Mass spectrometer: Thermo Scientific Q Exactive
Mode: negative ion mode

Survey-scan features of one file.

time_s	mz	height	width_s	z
706	161.045	1.8e5	22	-
706	183.994	1.1e5	11	-
706	130.135	1.0e5	7	-
706	343.066	7.7e4	25	-
706	120.987	6.6e4	10	-
706	244.216	6.4e4	21	-
706	136.103	6.4e4	15	-
706	140.964	5.8e4	8	-
707	130.041	8.5e4	8	-
707	116.034	7.2e4	11	-
707	93.039	6.5e4	13	-
709	158.034	1.4e5	18	-
709	219.010	1.2e5	10	-
709	567.233	8.6e4	29	-
709	322.144	6.7e4	10	-
709	377.914	5.3e4	14	-
710	92.062	2.8e5	8	-
710	125.097	4.9e4	320	-
710	379.386	4.2e4	9	-
710	349.082	3.9e4	19	-
711	87.045	3.1e5	79	-
711	289.050	2.2e5	38	-
711	184.997	1.8e5	7	-
711	262.123	1.5e5	11	-
711	141.070	9.2e4	32	-
711	114.056	9.0e4	14	-
711	183.060	8.3e4	40	-
711	288.054	6.2e4	16	-
711	331.097	5.4e4	14	-
711	152.047	4.7e4	30	-
711	128.005	4.1e4	43	-
713	227.087	3.7e5	210	-
714	183.005	7.9e4	103	-
716	244.113	3.5e5	26	-
716	135.971	8.3e4	110	-
716	377.130	6.5e4	10	-
716	283.998	5.3e4	14	-
716	367.028	4.3e4	16	-
717	211.000	4.2e4	36	-
717	283.007	3.9e4	10	-
719	140.963	9.5e4	16	-
719	74.016	5.7e4	54	-
719	120.987	4.9e4	22	-
720	116.112	6.6e4	32	-
720	243.082	4.0e4	33	-
721	261.067	4.6e4	26	-
723	130.135	8.4e4	29	-
723	184.997	7.3e4	7	-
723	212.068	5.1e4	43	-
724	160.025	5.8e4	15	-
724	381.107	4.2e4	16	-
730	285.121	7.1e4	12	-
730	94.005	6.2e4	79	-
730	94.951	5.8e4	25	-
732	162.068	8.1e4	13	-
732	186.104	4.8e4	81	-
735	368.127	4.5e4	13	-
736	176.984	7.2e4	60	-
736	202.049	4.0e4	61	-
738	141.071	8.6e4	19	-
738	95.010	5.7e4	38	-
739	95.010	5.8e4	41	-
746	115.051	3.1e5	12	-
746	135.895	1.4e5	6	-
746	116.972	1.0e5	34	-
746	119.947	6.0e4	9	-
746	98.967	4.3e4	9	-
746	97.041	4.3e4	12	-
746	180.926	3.9e4	27	-
751	123.989	5.8e4	59	-
751	198.954	5.6e4	44	-
752	96.977	1.3e5	76	-
755	112.937	9.0e4	10	-
755	101.981	4.7e4	44	-
758	143.991	8.3e4	46	-
758	193.035	5.2e4	13	-
760	144.975	6.7e4	44	-
760	182.989	4.1e4	46	-
761	204.913	4.7e4	41	-
763	162.960	2.5e5	46	-
763	228.932	1.7e5	41	-
763	100.986	9.7e4	60	-
763	140.963	9.1e4	21	-
763	286.974	6.1e4	49	-
763	310.935	4.6e4	40	-
763	332.112	4.2e4	9	-
764	188.939	1.7e5	44	-
764	270.943	1.0e5	43	-
764	294.904	6.1e4	38	-
766	172.958	4.3e5	67	-
766	181.009	3.5e5	53	-
766	204.971	2.5e5	49	-
766	246.981	1.3e5	54	-
766	223.020	1.2e5	81	-
766	159.015	6.5e4	79	-
766	232.979	6.2e4	64	-
766	256.996	4.1e4	49	-
767	154.947	2.6e5	69	-
770	173.957	4.8e4	66	-
772	118.010	2.6e5	7	-
772	118.092	1.8e5	4	-
772	262.028	4.3e4	14	-
773	245.997	1.2e5	16	-
773	246.042	1.0e5	16	-
773	303.055	9.2e4	13	-
773	249.016	4.6e4	14	-
774	141.070	9.8e4	38	-
774	174.008	9.6e4	16	-
774	282.057	6.2e4	14	-
774	91.050	5.1e4	14	-
774	350.122	5.0e4	14	-
774	99.009	4.7e4	27	-
776	272.108	2.8e5	13	-
776	88.040	1.8e5	16	-
776	165.019	1.7e5	59	-
776	305.079	1.3e5	13	-
776	196.994	1.3e5	69	-
776	236.971	7.9e4	113	-
776	278.000	7.4e4	17	-
776	216.019	7.1e4	18	-
776	114.936	6.9e4	236	-
776	293.176	6.6e4	287	-
776	176.009	5.0e4	14	-
777	128.035	4.1e5	13	1
777	102.056	3.4e5	11	-
777	168.028	2.0e5	10	-
777	202.033	1.7e5	16	-
777	180.051	1.0e5	13	-
777	145.051	6.9e4	116	-
777	140.033	6.7e4	16	-
777	275.056	4.9e4	11	-
777	232.925	4.3e4	17	-
779	158.043	3.4e5	16	-
779	123.902	2.9e5	40	-
779	281.073	2.2e5	13	-
779	222.036	2.2e5	16	-
779	294.013	1.9e5	20	1
779	293.029	1.3e5	14	-
779	353.050	1.0e5	13	-
779	309.068	9.9e4	10	-
779	287.086	8.1e4	9	-
779	303.131	6.9e4	13	-
779	334.063	6.8e4	10	-
779	295.024	5.7e4	11	-
779	260.063	5.5e4	17	-
779	341.094	5.4e4	11	-
779	276.040	5.3e4	17	-
779	422.114	4.7e4	11	-
779	355.046	4.4e4	13	-
779	91.921	4.2e4	14	-
780	292.016	3.2e5	13	-
780	233.992	1.5e5	20	-
780	125.900	1.3e5	37	-
780	242.098	1.3e5	24	-
780	125.899	1.0e5	39	-
780	400.131	7.7e4	10	-
780	159.023	4.6e4	25	-
780	237.109	4.5e4	10	-
780	300.002	4.3e4	10	-
782	462.114	2.2e5	7	-
782	197.568	1.8e5	7	-
782	119.048	1.4e5	17	-
782	89.926	8.8e4	33	-
782	130.134	8.5e4	28	-
782	235.987	6.1e4	17	-
782	122.022	4.6e4	34	-
782	175.061	4.4e4	16	-
783	236.953	4.4e5	16	-
783	235.954	1.5e5	17	-
783	147.030	1.0e5	11	-
783	237.953	5.6e4	14	-
784	238.000	4.4e5	14	-
784	192.911	3.0e5	10	-
784	138.971	1.3e5	7	-
784	259.982	1.2e5	6	-
784	127.040	7.6e4	326	-
784	203.056	7.1e4	10	-
784	112.040	6.0e4	27	-
786	118.092	2.7e5	10	-
786	137.892	6.4e4	17	-
786	165.050	5.0e4	257	-
786	159.066	4.8e4	94	-
786	180.942	4.8e4	8	-
787	79.957	4.2e5	8	-
787	336.859	3.8e5	10	-
787	314.877	2.7e5	8	-
787	103.040	2.4e5	309	-
787	176.917	2.0e5	6	-
787	218.905	2.0e5	10	-
787	257.845	1.6e5	6	-
787	98.924	1.3e5	7	-
787	254.894	1.3e5	6	-
787	178.950	1.2e5	7	-
787	330.842	1.2e5	7	-
787	292.895	1.1e5	4	-
787	409.001	1.1e5	6	-
787	180.883	1.0e5	6	-
787	140.963	1.0e5	16	-
787	156.927	9.5e4	8	-
787	528.950	9.5e4	8	-
